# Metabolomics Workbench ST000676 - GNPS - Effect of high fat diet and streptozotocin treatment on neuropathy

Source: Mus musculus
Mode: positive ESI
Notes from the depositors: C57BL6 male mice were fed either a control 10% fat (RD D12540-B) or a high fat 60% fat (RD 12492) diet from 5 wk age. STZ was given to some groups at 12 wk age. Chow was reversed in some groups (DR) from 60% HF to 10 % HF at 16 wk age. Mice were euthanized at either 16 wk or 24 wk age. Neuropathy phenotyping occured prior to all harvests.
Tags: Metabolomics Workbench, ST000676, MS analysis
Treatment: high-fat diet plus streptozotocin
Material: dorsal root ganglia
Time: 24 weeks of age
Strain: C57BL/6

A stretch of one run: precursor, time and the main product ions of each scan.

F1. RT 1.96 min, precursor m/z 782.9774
Product m/z  Abund
104.107  6
184.074  10
184.084  3
510.360  100
511.372  12
513.020  3
529.322  14
532.339  10
782.981  83

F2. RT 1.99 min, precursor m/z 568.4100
Product m/z  Abund
104.107  2
184.073  11
492.344  7
510.357  100
568.410  15

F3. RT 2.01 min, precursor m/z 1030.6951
Product m/z  Abund
184.070  1
473.271  1
510.360  5
524.373  1
532.336  2
1019.711  12
1020.705  1
1030.692  100

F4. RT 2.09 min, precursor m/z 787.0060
Product m/z  Abund
104.106  2
473.272  29
532.341  100
533.335  2
533.358  5
548.323  3
727.223  2
727.269  8
727.314  2
787.009  30

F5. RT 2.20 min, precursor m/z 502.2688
Product m/z  Abund
88.114  1
133.088  1
149.095  1
161.964  1
339.281  1
359.207  3
405.352  1
441.211  23
442.324  1
443.240  1
459.223  3
459.248  2
459.276  1
467.329  1
467.368  1
467.407  1
485.288  1
485.336  1
485.357  3
502.271  100

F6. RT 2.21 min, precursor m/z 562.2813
Product m/z  Abund
161.962  4
379.248  2
441.209  86
501.169  9
502.261  100
503.258  11

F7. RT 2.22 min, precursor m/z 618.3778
Product m/z  Abund
88.113  8
331.128  2
341.299  1
362.230  2
397.251  2
411.049  7
455.340  9
477.360  6
524.245  5
557.127  5
558.363  4
558.438  10
558.461  9
576.450  3
577.428  3
582.197  5
583.421  3
600.409  4
601.326  1
601.391  2
616.202  2
618.384  100

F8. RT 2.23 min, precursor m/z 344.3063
Product m/z  Abund
58.066  3
98.984  4
152.063  2
174.991  3
215.027  3
233.038  3
251.050  4
268.302  12
277.208  2
285.191  2
291.317  3
303.149  4
309.245  3
309.269  4
326.048  2
326.330  3
327.009  10
327.081  66
327.111  3
327.195  2
327.277  6
344.308  100

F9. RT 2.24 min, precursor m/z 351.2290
Product m/z  Abund
111.080  1
127.073  13
133.072  2
149.097  1
151.095  3
151.102  1
152.103  1
175.111  1
239.195  8
263.198  2
293.211  2
310.168  10
316.922  1
333.962  2
334.303  6
351.228  100

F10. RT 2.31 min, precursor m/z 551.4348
Product m/z  Abund
124.994  7
137.059  4
184.073  35
185.075  10
185.089  3
295.076  8
295.193  65
295.213  19
431.132  13
464.314  14
477.216  2
491.209  4
491.236  9
491.433  2
551.435  100

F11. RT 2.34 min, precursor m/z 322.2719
Product m/z  Abund
104.989  2
218.102  1
262.991  2
281.099  2
287.142  2
287.228  2
304.301  3
305.239  1
305.258  1
305.269  2
305.297  1
322.275  100

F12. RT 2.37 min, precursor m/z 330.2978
Product m/z  Abund
65.039  3
88.114  2
91.054  69
95.085  3
109.102  3
121.030  2
149.023  98
161.131  2
205.084  34
239.070  9
245.229  7
253.258  2
256.262  7
263.231  2
263.244  3
281.245  16
295.201  3
295.234  4
295.286  5
312.328  12
313.144  100
313.275  25

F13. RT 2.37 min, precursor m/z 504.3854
Product m/z  Abund
85.026  7
88.117  4
95.087  9
120.969  7
174.126  7
185.163  9
213.118  6
313.284  5
341.310  25
443.243  11
443.271  20
461.234  6
461.261  100
461.285  19
461.302  6
469.324  9
469.348  16
469.369  12
487.344  6

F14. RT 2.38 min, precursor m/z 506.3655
Product m/z  Abund
59.070  2
86.099  1
124.995  1
228.195  2
228.264  7
228.283  5
261.138  1
447.277  1
447.298  3
489.381  6
506.367  100

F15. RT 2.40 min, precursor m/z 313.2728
Product m/z  Abund
59.060  3
91.055  73
98.978  3
123.115  3
149.023  100
150.022  4
165.164  2
205.087  36
239.088  4
281.257  4
295.188  5
295.303  6
296.281  8

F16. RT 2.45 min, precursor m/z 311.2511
Product m/z  Abund
83.084  2
97.100  2
107.073  5
135.116  3
151.147  4
161.097  4
162.126  100
195.177  11
220.146  4
221.106  6
221.123  8
251.034  5
266.246  5
275.268  4
277.178  17
282.280  15
293.219  6
293.265  3
293.291  8
294.191  6
294.211  10
311.250  86

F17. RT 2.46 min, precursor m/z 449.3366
Product m/z  Abund
59.062  28
59.070  6
149.135  3
163.106  1
171.145  7
346.316  6
389.250  29
397.343  7
414.304  5
431.396  5
449.338  100

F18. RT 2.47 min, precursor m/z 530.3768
Product m/z  Abund
104.108  6
120.961  2
161.019  5
341.298  24
367.320  27
389.295  6
427.275  4
471.308  100
471.331  9
487.276  16
495.382  8

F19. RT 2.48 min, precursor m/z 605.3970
Product m/z  Abund
301.142  54
321.206  4
321.219  3
323.215  7
327.228  94
488.288  8
544.193  5
545.230  3
547.364  2
605.389  100

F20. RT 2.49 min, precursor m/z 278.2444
Product m/z  Abund
65.043  1
97.064  3
98.975  9
115.073  3
121.031  2
149.023  41
158.011  9
205.082  6
205.097  1
218.072  3
237.138  2
243.141  2
243.166  2
261.064  1
278.245  100

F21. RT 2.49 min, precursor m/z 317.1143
Product m/z  Abund
55.054  1
98.983  1
256.260  4
256.966  4
257.268  23
299.301  1
317.116  100

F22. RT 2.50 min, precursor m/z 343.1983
Product m/z  Abund
57.074  3
72.081  5
72.092  4
88.114  5
90.094  10
105.033  4
163.072  14
301.128  6
301.146  15
302.143  100
308.264  4
325.216  4
325.311  10
326.293  7
326.313  31
343.200  95

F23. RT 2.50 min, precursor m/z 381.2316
Product m/z  Abund
289.254  3
321.212  100
322.210  2
339.223  3
381.237  16

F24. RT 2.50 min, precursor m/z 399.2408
Product m/z  Abund
59.064  12
139.111  8
190.163  10
199.065  10
199.078  8
256.970  17
261.255  9
272.252  19
289.254  30
290.255  52
296.298  9
299.157  31
310.312  33
317.115  24
338.972  13
364.282  19
364.326  14
381.316  33
381.338  10
382.305  100
382.344  14
382.368  17

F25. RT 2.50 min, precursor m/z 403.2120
Product m/z  Abund
59.067  3
119.083  3
255.133  6
287.198  6
320.208  7
321.210  100
321.236  5
343.206  47
362.238  8
385.308  7

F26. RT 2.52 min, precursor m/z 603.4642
Product m/z  Abund
320.193  7
321.211  100
339.212  4
339.252  3
348.281  4
542.212  3
567.312  2
603.472  90

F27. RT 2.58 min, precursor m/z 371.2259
Product m/z  Abund
59.062  13
88.109  1
102.125  2
111.042  2
111.120  2
129.052  3
139.148  1
144.122  3
181.053  1
270.281  5
312.194  2
326.301  2
353.280  1
353.340  5
353.358  1
354.313  1
354.352  14
354.369  2
355.060  3
371.229  100

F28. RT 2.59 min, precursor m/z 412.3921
Product m/z  Abund
59.062  100
88.113  5
354.343  19
366.377  29
371.215  54
377.338  30
394.389  51
395.269  30
395.427  20

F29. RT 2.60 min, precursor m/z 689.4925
Product m/z  Abund
89.057  1
133.090  2
171.099  1
177.115  5
184.070  1
309.197  1
398.209  1
483.357  4
484.368  1
563.188  1
654.454  1
654.495  7
658.973  1
672.461  8
672.495  2
680.982  10
689.494  100

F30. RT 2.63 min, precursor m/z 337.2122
Product m/z  Abund
59.062  100
201.051  3
279.098  4
310.302  3
319.273  4
337.214  66

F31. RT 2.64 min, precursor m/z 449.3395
Product m/z  Abund
59.062  38
88.112  3
97.075  4
307.247  2
340.275  5
389.252  5
413.010  2
449.339  100

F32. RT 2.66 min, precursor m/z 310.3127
Product m/z  Abund
85.101  1
101.061  6
127.085  1
137.136  4
149.027  6
149.040  1
155.075  2
164.145  1
181.046  1
193.177  1
205.078  5
226.145  3
237.111  2
250.170  2
279.158  4
292.272  2
292.301  2
292.325  4
293.168  13
293.188  28
310.309  100

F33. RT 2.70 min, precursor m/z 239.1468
Product m/z  Abund
59.052  3
77.037  3
81.072  3
84.081  21
105.033  48
110.023  3
110.031  10
123.076  11
123.086  11
127.051  59
127.085  11
154.084  12
155.042  12
155.084  4
163.075  100
170.071  4
180.977  9
197.090  37
221.155  20

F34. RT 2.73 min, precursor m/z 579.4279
Product m/z  Abund
301.140  100
570.918  5
579.430  19

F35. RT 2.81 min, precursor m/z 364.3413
Product m/z  Abund
57.071  2
71.089  3
85.102  2
86.071  2
89.061  9
133.085  7
149.019  3
151.095  20
252.046  2
265.098  13
285.281  3
329.192  2
347.315  100

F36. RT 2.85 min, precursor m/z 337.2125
Product m/z  Abund
59.063  100
279.091  8
337.215  65

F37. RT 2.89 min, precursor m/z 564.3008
Product m/z  Abund
136.924  3
161.961  3
309.275  5
443.224  59
461.232  8
503.241  3
504.276  100
504.304  8
547.351  5
564.302  57

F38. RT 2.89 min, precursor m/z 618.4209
Product m/z  Abund
155.011  7
229.143  48
256.300  98
280.129  41
305.272  10
334.126  4
334.143  14
339.295  46
340.336  9
363.296  2
390.286  29
464.332  8
477.391  76
477.410  22
501.286  5
560.371  11
577.218  12
600.365  13
600.411  100

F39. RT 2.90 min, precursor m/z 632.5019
Product m/z  Abund
116.053  8
172.115  68
256.301  100
257.291  3
336.366  6
354.377  26
363.309  4
377.202  9
377.226  6
449.251  3
466.341  12
469.341  11
491.367  5
491.381  2
511.251  14
615.419  5
632.504  67

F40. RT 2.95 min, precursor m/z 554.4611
Product m/z  Abund
89.060  2
133.085  3
177.113  2
207.032  5
223.063  11
256.299  5
266.999  9
281.052  10
297.083  3
299.296  2
327.203  4
341.019  1
343.321  1
355.072  30
371.102  46
519.138  2
537.150  4
537.437  30
554.465  100

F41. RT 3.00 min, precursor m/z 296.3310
Product m/z  Abund
121.029  3
149.023  100
205.085  19
279.158  19
296.331  31

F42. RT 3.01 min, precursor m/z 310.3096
Product m/z  Abund
101.057  3
149.020  2
149.030  2
161.094  1
183.104  1
197.127  1
205.189  1
214.064  1
228.231  4
237.115  3
250.171  1
257.223  2
265.174  3
265.190  2
268.125  1
279.161  1
292.293  1
293.166  3
293.180  14
293.198  2
293.214  2
310.309  100

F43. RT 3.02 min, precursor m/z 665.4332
Product m/z  Abund
165.091  3
184.073  3
247.205  2
256.300  2
291.229  4
335.255  2
550.503  3
585.326  2
593.856  4
656.920  88
657.419  4
665.439  100

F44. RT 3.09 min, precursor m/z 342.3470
Product m/z  Abund
59.062  3
301.140  100
324.365  11
325.314  9

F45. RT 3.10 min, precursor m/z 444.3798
Product m/z  Abund
59.063  24
88.112  2
166.140  1
185.121  3
309.209  12
309.228  4
310.217  39
324.225  3
328.229  3
345.267  1
363.282  3
383.260  2
384.238  1
384.254  7
395.330  1
403.253  2
409.323  1
409.352  4
427.264  3
427.342  3
427.382  4
444.378  100

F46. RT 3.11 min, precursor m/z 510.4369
Product m/z  Abund
88.112  6
104.110  7
133.087  7
177.115  3
184.074  36
256.299  10
283.180  9
327.290  6
356.379  6
367.283  9
368.286  4
409.269  5
449.235  12
450.276  12
450.287  4
475.309  7
492.330  4
492.343  9
492.372  8
493.412  31
493.444  3
510.436  100

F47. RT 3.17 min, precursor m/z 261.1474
Product m/z  Abund
98.975  100
99.977  49
119.080  23
148.105  13
150.056  8
158.994  52
159.996  9
160.042  26

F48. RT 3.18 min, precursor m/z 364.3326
Product m/z  Abund
57.073  10
85.101  3
99.114  6
123.114  4
149.022  20
150.024  10
247.131  4
248.133  9
253.250  8
254.257  9
255.260  16
266.148  3
271.262  3
273.267  7
323.226  32
327.282  5
328.286  5
329.251  4
329.296  100
346.313  4
347.307  93
364.327  36

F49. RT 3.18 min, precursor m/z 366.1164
Product m/z  Abund
88.112  100
306.313  26
329.292  3
330.297  4
349.297  3
349.311  8

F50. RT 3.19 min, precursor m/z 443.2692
Product m/z  Abund
309.210  60
323.224  75
324.228  4
327.218  2
341.232  4
365.242  2
383.250  24
383.283  3
385.232  2
443.267  100

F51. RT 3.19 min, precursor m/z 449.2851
Product m/z  Abund
59.063  33
104.992  10
307.250  5
315.218  4
356.078  2
367.282  100
375.255  3
389.265  32
408.336  4
431.375  8
431.409  3
449.290  52

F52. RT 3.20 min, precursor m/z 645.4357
Product m/z  Abund
301.074  3
301.085  3
301.140  100
367.286  10
525.251  2
547.358  2
585.392  3
627.418  2
645.439  45

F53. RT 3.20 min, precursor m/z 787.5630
Product m/z  Abund
309.212  19
383.247  9
401.258  3
441.872  2
443.266  79
635.489  6
653.505  8
667.533  3
727.539  34
787.561  100

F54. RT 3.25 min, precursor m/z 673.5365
Product m/z  Abund
315.224  2
329.242  100
367.280  15
389.260  5
613.504  4
673.538  81

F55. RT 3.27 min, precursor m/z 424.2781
Product m/z  Abund
140.143  6
141.146  2
237.146  6
239.156  3
323.226  100
341.238  5
364.249  4
383.253  16
383.290  3
407.343  2

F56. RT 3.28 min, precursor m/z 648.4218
Product m/z  Abund
147.119  5
205.082  4
256.302  15
257.297  11
259.151  3
259.159  8
301.136  7
323.227  26
339.294  2
367.284  3
370.358  3
507.378  13
507.429  8
588.298  2
590.431  8
607.494  19
607.521  19
630.382  4
648.425  100

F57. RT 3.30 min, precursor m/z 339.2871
Product m/z  Abund
59.063  3
60.070  1
60.082  2
84.086  1
98.977  2
114.954  1
114.963  3
158.997  1
219.080  1
256.106  3
256.960  2
256.974  2
339.287  100

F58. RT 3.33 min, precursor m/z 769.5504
Product m/z  Abund
85.103  1
89.059  1
133.085  2
199.128  1
221.129  1
270.301  1
271.318  1
309.207  3
634.888  1
654.553  1
761.044  11
767.104  1
769.548  100

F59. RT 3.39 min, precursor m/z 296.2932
Product m/z  Abund
121.028  4
149.023  100
205.085  17
279.159  19
296.293  20

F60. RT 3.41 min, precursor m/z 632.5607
Product m/z  Abund
242.286  45
270.314  100
271.326  6
336.357  5
349.238  10
349.323  3
354.366  7
354.381  19
363.258  5
363.276  2
469.356  5
520.490  5
570.267  3
615.396  3
615.449  3
632.557  23

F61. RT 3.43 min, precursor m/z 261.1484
Product m/z  Abund
98.975  100
99.981  7
115.057  15
140.001  27
159.029  40
159.996  9
200.054  15
208.173  5

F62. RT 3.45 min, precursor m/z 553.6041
Product m/z  Abund
270.315  100
553.601  15

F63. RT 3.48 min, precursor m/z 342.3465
Product m/z  Abund
59.062  15
282.307  2
282.326  5
284.293  14
301.141  100
324.325  8
324.363  5
342.343  14
